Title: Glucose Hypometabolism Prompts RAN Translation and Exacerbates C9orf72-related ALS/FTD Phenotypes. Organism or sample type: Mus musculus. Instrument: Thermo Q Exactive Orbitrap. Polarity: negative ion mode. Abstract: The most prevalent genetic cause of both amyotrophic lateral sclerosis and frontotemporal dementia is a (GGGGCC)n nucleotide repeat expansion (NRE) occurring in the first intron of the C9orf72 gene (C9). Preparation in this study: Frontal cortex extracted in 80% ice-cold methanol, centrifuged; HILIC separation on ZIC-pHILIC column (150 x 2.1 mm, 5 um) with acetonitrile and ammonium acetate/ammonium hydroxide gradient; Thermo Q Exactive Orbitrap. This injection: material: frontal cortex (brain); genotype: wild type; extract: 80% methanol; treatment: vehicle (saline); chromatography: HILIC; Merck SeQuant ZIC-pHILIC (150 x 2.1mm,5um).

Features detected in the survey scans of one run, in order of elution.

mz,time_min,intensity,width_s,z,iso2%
202.035,12.27,7.8e4,10,-,-
253.050,12.27,7.1e4,11,-,-
266.967,12.27,4.8e4,7,-,-
115.076,12.27,4.5e4,43,-,-
314.993,12.27,3.3e4,6,-,-
329.004,12.27,3.1e4,5,-,-
87.045,12.27,3.0e4,10,-,-
600.085,12.27,2.5e4,7,-,-
113.061,12.27,2.3e4,15,-,-
369.994,12.29,1.9e5,9,-,-
237.988,12.29,1.4e5,16,-,-
127.003,12.29,7.8e4,28,-,-
386.973,12.29,7.0e4,7,-,-
96.959,12.29,6.3e4,11,-,-
286.981,12.29,5.6e4,23,-,-
175.946,12.29,5.2e4,15,-,-
155.035,12.29,4.9e4,9,-,-
334.974,12.29,4.6e4,12,-,-
254.034,12.29,3.9e4,5,-,-
129.032,12.29,3.2e4,9,-,-
185.056,12.29,2.8e4,5,-,-
191.056,12.31,6.6e4,332,-,-
113.035,12.31,5.9e4,57,-,-
187.001,12.31,5.8e4,18,-,-
546.887,12.31,5.6e4,7,-,-
474.811,12.31,5.4e4,5,-,-
432.951,12.31,3.7e4,9,-,-
202.072,12.31,3.7e4,11,-,-
296.982,12.31,3.6e4,9,-,-
485.101,12.31,3.0e4,14,-,-
96.944,12.33,3.1e5,10,-,-
398.885,12.33,1.8e5,11,-,-
198.917,12.33,1.3e5,20,-,-
510.858,12.33,1.3e5,28,-,-
496.863,12.33,9.9e4,14,-,-
322.000,12.33,9.9e4,10,-,-
394.846,12.33,6.3e4,10,-,-
226.012,12.33,6.3e4,10,-,-
252.924,12.33,5.4e4,11,-,-
138.980,12.33,5.3e4,16,-,-
96.839,12.33,4.5e4,11,-,-
95.025,12.33,4.5e4,191,-,-
97.101,12.33,4.1e4,6,-,-
73.232,12.33,3.8e4,12,-,-
213.026,12.33,3.5e4,19,-,-
193.035,12.33,3.4e4,11,-,-
644.865,12.33,3.4e4,11,-,-
308.978,12.33,3.2e4,6,-,-
194.574,12.33,2.9e4,7,-,-
195.321,12.33,2.9e4,6,-,-
158.925,12.35,1.9e5,12,-,-
134.943,12.35,1.5e5,18,-,-
448.911,12.35,7.8e4,12,-,-
270.986,12.35,5.8e4,14,-,-
316.868,12.35,5.2e4,6,-,-
232.902,12.35,5.0e4,15,-,-
782.807,12.35,4.8e4,10,-,-
522.942,12.35,4.7e4,11,-,-
732.721,12.35,4.6e4,7,-,-
80.963,12.35,4.3e4,10,-,-
436.827,12.35,3.5e4,41,-,-
139.980,12.35,3.5e4,7,-,-
420.021,12.37,2.4e5,12,-,-
195.017,12.37,1.9e5,12,-,-
586.853,12.37,1.8e5,14,-,-
140.976,12.37,1.1e5,18,-,-
404.052,12.37,1.1e5,38,-,-
292.906,12.37,1.0e5,11,-,-
392.904,12.37,7.9e4,10,-,-
308.057,12.37,7.7e4,21,-,-
176.997,12.37,6.5e4,9,-,-
156.066,12.37,6.0e4,334,-,-
428.855,12.37,4.6e4,14,-,-
293.053,12.37,4.5e4,7,-,-
147.023,12.39,8.6e4,4,-,-
684.829,12.39,7.6e4,12,-,-
652.755,12.39,7.0e4,19,-,-
151.061,12.39,5.4e4,193,-,-
108.045,12.39,4.6e4,39,-,-
78.956,12.39,4.1e4,11,-,-
150.019,12.39,3.5e4,22,-,-
171.077,12.39,3.5e4,8,-,-
330.879,12.39,3.5e4,16,-,-
214.996,12.42,2.3e5,13,-,-
173.009,12.42,1.6e5,20,-,-
342.983,12.42,4.6e4,9,-,-
285.049,12.42,3.3e4,9,-,-
615.974,12.42,3.2e4,7,-,-
219.062,12.42,2.5e4,14,-,-
96.995,12.44,1.9e5,11,-,-
96.945,12.44,1.8e5,13,-,-
252.018,12.44,1.7e5,14,-,-
195.020,12.44,1.2e5,11,-,-
147.034,12.44,9.7e4,13,-,-
608.835,12.44,7.2e4,23,-,-
147.946,12.44,4.5e4,40,-,-
385.034,12.44,3.8e4,9,-,-
163.040,12.44,3.7e4,328,-,-
111.020,12.46,3.0e5,185,-,-
116.985,12.46,1.0e5,9,-,-
96.975,12.46,7.8e4,15,-,-
159.004,12.46,7.5e4,13,-,-
171.020,12.46,3.8e4,23,-,-
119.039,12.46,3.7e4,26,-,-
151.026,12.46,3.3e4,39,-,-
96.973,12.48,2.7e5,14,-,-
261.028,12.48,1.9e5,13,-,-
189.051,12.48,1.0e5,13,-,-
302.056,12.48,1.0e5,9,-,-
140.035,12.48,8.7e4,337,-,-
185.082,12.48,4.1e4,326,-,-
152.996,12.48,3.3e4,41,-,-
365.053,12.48,3.1e4,9,-,-
188.056,12.48,2.8e4,32,-,-
155.018,12.48,2.3e4,13,-,-
180.030,12.48,2.2e4,47,-,-
122.025,12.50,1.8e5,27,-,-
103.040,12.50,1.4e5,52,-,-
304.991,12.50,9.8e4,25,-,-
96.974,12.50,9.1e4,16,-,-
289.115,12.50,8.5e4,9,-,-
363.037,12.50,8.3e4,10,-,-
125.900,12.50,5.9e4,31,-,-
256.981,12.50,5.2e4,18,-,-
96.960,12.50,5.0e4,38,-,-
86.025,12.50,3.9e4,36,-,-
115.015,12.50,3.8e4,42,-,-
215.993,12.50,3.5e4,40,-,-
176.998,12.50,3.4e4,9,-,-
254.958,12.50,3.3e4,33,-,-
261.037,12.50,3.3e4,10,-,-
89.046,12.50,2.7e4,25,-,-
117.075,12.50,2.6e4,61,-,-
293.057,12.50,2.2e4,8,-,-
356.999,12.52,3.1e5,17,1,-
252.992,12.52,1.9e5,11,-,-
157.087,12.52,6.1e4,329,-,-
251.996,12.52,6.0e4,9,-,-
198.959,12.52,5.3e4,24,-,-
454.976,12.52,4.5e4,16,-,-
706.811,12.52,3.5e4,10,-,-
184.061,12.52,3.2e4,47,-,-
178.884,12.52,2.8e4,13,-,-
194.900,12.52,2.8e4,19,-,-
160.061,12.52,2.5e4,51,-,-
256.902,12.52,2.4e4,22,-,-
538.819,12.52,2.2e4,12,-,-
128.073,12.52,2.2e4,46,-,-
362.041,12.52,2.2e4,8,-,-
173.045,12.52,2.1e4,31,-,-
135.945,12.54,1.0e5,38,-,-
312.977,12.54,5.7e4,11,-,-
197.895,12.54,5.7e4,13,-,-
287.994,12.54,5.4e4,17,-,-
147.020,12.54,5.0e4,318,-,-
273.001,12.54,3.1e4,19,-,-
199.170,12.54,2.9e4,55,-,-
410.954,12.54,2.2e4,14,-,-
245.012,12.56,9.2e4,14,-,-
534.804,12.56,5.8e4,27,-,-
116.934,12.56,5.3e4,42,-,-
137.940,12.56,4.5e4,33,-,-
99.020,12.56,4.1e4,66,-,-
240.970,12.56,2.4e4,43,-,-
630.817,12.56,2.4e4,19,-,-
730.758,12.56,2.2e4,10,-,-
115.051,12.56,2.1e4,42,-,-
170.997,12.58,1.5e5,48,-,-
279.566,12.58,1.3e5,15,2,-
190.018,12.58,8.8e4,18,-,-
96.994,12.58,7.7e4,8,-,-
120.035,12.58,6.5e4,61,-,-
100.004,12.58,6.5e4,62,-,-
259.013,12.58,6.3e4,17,-,-
458.852,12.58,4.7e4,26,-,-
632.780,12.58,4.3e4,23,-,-
128.040,12.58,4.0e4,30,-,-
116.983,12.58,3.9e4,36,-,-
87.045,12.58,2.4e4,46,-,-
444.091,12.58,2.3e4,8,-,-
92.975,12.58,2.1e4,37,-,-
112.999,12.61,2.5e5,595,-,-
342.990,12.61,3.5e4,12,-,-
119.039,12.61,3.4e4,9,-,-
139.051,12.61,2.8e4,32,-,-
174.034,12.61,2.7e4,18,-,-
239.140,12.61,2.3e4,30,-,-
286.963,12.61,2.2e4,21,-,-
241.059,12.63,1.1e5,28,-,-
143.107,12.63,1.0e5,337,-,-
482.101,12.63,3.2e4,12,-,-
169.062,12.63,2.7e4,174,-,-
137.986,12.63,2.6e4,32,-,-
119.000,12.63,2.3e4,27,-,-
137.024,12.65,1.1e5,328,-,-
296.977,12.65,5.5e4,17,-,-
266.967,12.65,4.3e4,17,-,-
572.789,12.65,2.9e4,14,-,-
432.856,12.67,8.1e4,36,-,-
199.001,12.67,6.0e4,18,-,-
474.812,12.67,4.3e4,22,-,-
101.061,12.67,4.3e4,315,-,-
172.025,12.67,4.0e4,31,-,-
532.841,12.67,3.5e4,28,-,-
139.007,12.69,5.7e4,34,-,-
125.900,12.69,4.7e4,13,-,-
387.009,12.71,2.6e5,12,1,-
299.863,12.71,4.8e4,34,-,-
222.008,12.71,4.2e4,12,-,-
314.064,12.71,2.7e4,8,-,-
533.095,12.71,2.6e4,8,-,-
165.030,12.71,2.2e4,41,-,-
143.046,12.71,2.0e4,30,-,-
435.118,12.74,1.9e5,13,1,-
96.995,12.74,4.6e4,16,-,-
484.986,12.74,3.5e4,8,-,-
394.846,12.76,2.1e5,20,1,9
352.890,12.76,1.3e5,20,-,-
417.020,12.76,5.5e4,13,-,-
454.813,12.76,2.6e4,13,-,-
446.976,12.76,2.5e4,8,-,-
319.043,12.78,2.0e5,13,-,-
454.838,12.78,4.8e4,22,-,-
190.035,12.78,2.9e4,30,-,-
330.952,12.78,2.2e4,13,-,-
412.857,12.78,2.1e4,16,-,-
256.910,12.80,5.0e4,17,-,-
200.056,12.80,2.2e4,27,-,-
392.857,12.82,9.4e4,14,1,-
374.846,12.82,9.1e4,13,-,-
332.890,12.82,8.5e4,14,-,-
272.924,12.82,6.3e4,16,-,-
315.879,12.82,5.4e4,16,-,-
350.901,12.82,4.9e4,14,-,-
316.876,12.82,4.0e4,16,-,-
434.864,12.82,4.0e4,25,-,-
356.861,12.82,3.9e4,19,-,-
346.947,12.82,3.8e4,18,-,-
280.909,12.82,3.4e4,21,-,-
256.917,12.82,3.1e4,18,-,-
378.886,12.82,3.0e4,23,-,-
229.954,12.82,2.5e4,21,-,-
328.937,12.82,2.3e4,19,-,-
139.999,12.82,2.0e4,27,-,-
425.080,12.84,3.0e5,12,1,9
236.902,12.84,1.7e5,20,-,-
255.912,12.84,7.6e4,17,-,-
331.984,12.84,5.2e4,16,-,-
296.869,12.84,5.1e4,14,-,-
523.057,12.84,5.0e4,12,-,-
336.887,12.84,4.8e4,22,-,-
220.046,12.84,4.5e4,9,-,-
410.867,12.84,3.9e4,14,-,-
274.872,12.84,3.3e4,21,-,-
202.943,12.84,3.1e4,20,-,-
113.061,12.84,2.3e4,31,-,-
252.924,12.87,2.8e5,14,-,-
240.018,12.87,2.3e5,10,-,-
234.913,12.87,1.3e5,13,-,-
312.891,12.87,1.2e5,13,-,-
330.901,12.87,1.1e5,13,1,-
156.912,12.87,6.8e4,123,-,-
127.003,12.87,5.4e4,7,-,-
161.009,12.87,4.0e4,14,-,-
298.931,12.87,3.3e4,16,-,-
390.868,12.87,3.2e4,10,-,-
337.995,12.87,2.9e4,6,-,-
142.014,12.87,2.6e4,30,-,-
155.071,12.87,2.5e4,33,-,-
272.883,12.87,2.4e4,12,-,-
369.010,12.87,2.2e4,12,-,-
204.999,12.87,2.1e4,28,-,-
194.906,12.89,6.4e4,16,-,-
242.991,12.89,5.7e4,8,-,-
390.954,12.89,4.5e4,14,-,-
284.947,12.89,4.0e4,6,-,-
348.912,12.89,3.5e4,10,-,-
358.887,12.89,3.5e4,14,-,-
416.059,12.89,2.6e4,8,-,-
157.006,12.89,2.4e4,38,-,-
408.878,12.89,2.4e4,10,-,-
253.923,12.89,2.3e4,13,-,-
398.955,12.91,1.4e5,9,-,-
436.965,12.91,8.3e4,9,-,-
271.033,12.91,6.3e4,19,-,-
414.977,12.91,6.0e4,8,-,-
476.932,12.91,3.9e4,6,-,-
210.008,12.91,3.7e4,9,-,-
478.921,12.91,3.1e4,9,-,-
167.046,12.91,2.7e4,32,-,-
483.030,12.93,1.7e5,8,-,-
449.033,12.93,1.2e5,9,-,-
260.975,12.93,3.3e4,22,-,-
360.970,12.93,3.1e4,8,-,-
276.895,12.93,2.7e4,18,-,-
548.095,12.93,2.1e4,5,-,-
157.062,12.93,2.1e4,33,-,-
272.947,12.95,1.3e5,11,-,-
308.968,12.95,7.1e4,10,-,-
163.025,12.95,5.7e4,46,-,-
375.033,12.95,3.7e4,6,-,-
323.015,12.95,3.0e4,9,-,-
163.015,12.95,2.1e4,33,-,-
119.025,12.97,3.2e4,32,-,-
411.009,12.97,3.0e4,5,-,-
470.919,12.97,3.0e4,6,-,-
89.002,12.97,2.5e4,35,-,-
391.946,12.97,2.3e4,5,-,-
159.102,12.97,2.1e4,5,-,-
519.994,12.97,2.1e4,12,-,-
119.001,12.97,2.0e4,32,-,-
168.990,12.99,1.2e5,15,-,-
579.986,12.99,5.1e4,14,-,-
558.003,12.99,4.5e4,10,-,-
303.012,12.99,4.3e4,9,-,-
604.069,12.99,3.9e4,6,-,-
237.980,12.99,3.9e4,11,-,-
383.019,12.99,2.9e4,6,-,-
460.027,13.01,3.5e5,14,1,-
238.977,13.01,1.5e5,14,-,-
482.009,13.01,7.5e4,14,-,-
247.166,13.01,6.9e4,16,-,-
164.071,13.01,6.0e4,10,-,-
121.039,13.01,5.3e4,305,-,-
129.030,13.01,3.3e4,36,-,-
440.027,13.01,2.8e4,19,-,-
139.040,13.01,2.1e4,30,-,-
130.040,13.01,2.1e4,15,-,-
112.986,13.04,3.1e5,4,-,-
725.108,13.04,1.2e5,10,1,-
133.225,13.04,9.1e4,12,-,-
143.071,13.04,7.1e4,334,-,-
94.990,13.04,5.3e4,63,-,-
192.066,13.04,2.8e4,37,-,-
349.021,13.06,2.5e5,14,1,-
132.804,13.06,1.2e5,11,-,-
252.973,13.06,9.1e4,14,-,-
139.015,13.06,6.4e4,157,-,-
159.010,13.06,6.4e4,14,-,-
141.030,13.06,4.9e4,313,-,-
351.037,13.06,4.5e4,12,-,-
350.949,13.06,3.9e4,11,-,-
464.946,13.08,1.4e5,11,1,-
384.032,13.08,1.2e5,14,-,-
267.035,13.08,1.1e5,12,-,-
290.981,13.08,8.1e4,7,-,-
151.040,13.08,7.4e4,332,-,-
215.017,13.08,6.6e4,12,-,-
348.025,13.08,6.3e4,14,-,-
117.056,13.08,6.1e4,314,-,-
125.047,13.08,3.4e4,6,-,-
112.985,13.10,3.3e5,9,-,-
129.039,13.10,2.8e5,275,-,-
72.993,13.10,1.2e5,15,-,-
496.071,13.10,4.9e4,9,-,-
518.053,13.10,4.5e4,6,-,-
165.067,13.10,4.2e4,83,-,-
150.002,13.10,3.8e4,324,-,-
135.050,13.10,3.4e4,69,-,-
622.079,13.10,2.7e4,7,-,-
112.023,13.10,2.5e4,125,-,-
535.036,13.12,8.6e4,16,-,-
289.017,13.12,8.2e4,11,-,-
216.013,13.12,7.3e4,31,-,-
127.003,13.12,6.9e4,15,-,-
169.087,13.12,5.4e4,82,-,-
141.019,13.12,5.2e4,16,-,-
213.026,13.12,4.7e4,9,-,-
131.071,13.12,3.7e4,315,-,-
161.035,13.12,3.1e4,72,-,-
133.031,13.14,1.0e5,14,-,-
146.024,13.14,7.9e4,143,-,-
393.044,13.14,5.0e4,14,-,-
171.139,13.14,4.8e4,48,-,-
222.007,13.14,4.8e4,14,-,-
154.051,13.14,3.9e4,270,-,-
256.236,13.14,3.4e4,20,-,-
257.176,13.14,3.1e4,258,-,-
138.031,13.14,2.5e4,60,-,-
189.051,13.14,2.5e4,9,-,-
394.930,13.16,1.3e5,24,-,-
315.957,13.16,9.1e4,23,-,-
401.029,13.16,4.2e4,11,-,-
194.996,13.16,2.9e4,9,-,-
160.061,13.16,2.6e4,135,-,-
472.908,13.16,2.5e4,25,-,-
145.087,13.16,2.2e4,86,-,-
152.996,13.16,2.2e4,263,-,-
536.068,13.18,8.9e4,11,-,-
685.006,13.18,5.6e4,11,-,-
153.019,13.18,4.7e4,306,-,-
669.021,13.18,2.1e4,6,-,-
587.029,13.20,6.9e4,11,1,-
125.900,13.20,5.3e4,14,-,-
357.070,13.20,5.0e4,11,-,-
126.056,13.20,2.8e4,115,-,-
479.006,13.20,2.3e4,11,-,-
132.946,13.20,2.2e4,24,-,-
176.035,13.20,2.1e4,121,-,-
122.025,13.22,1.7e5,45,-,-
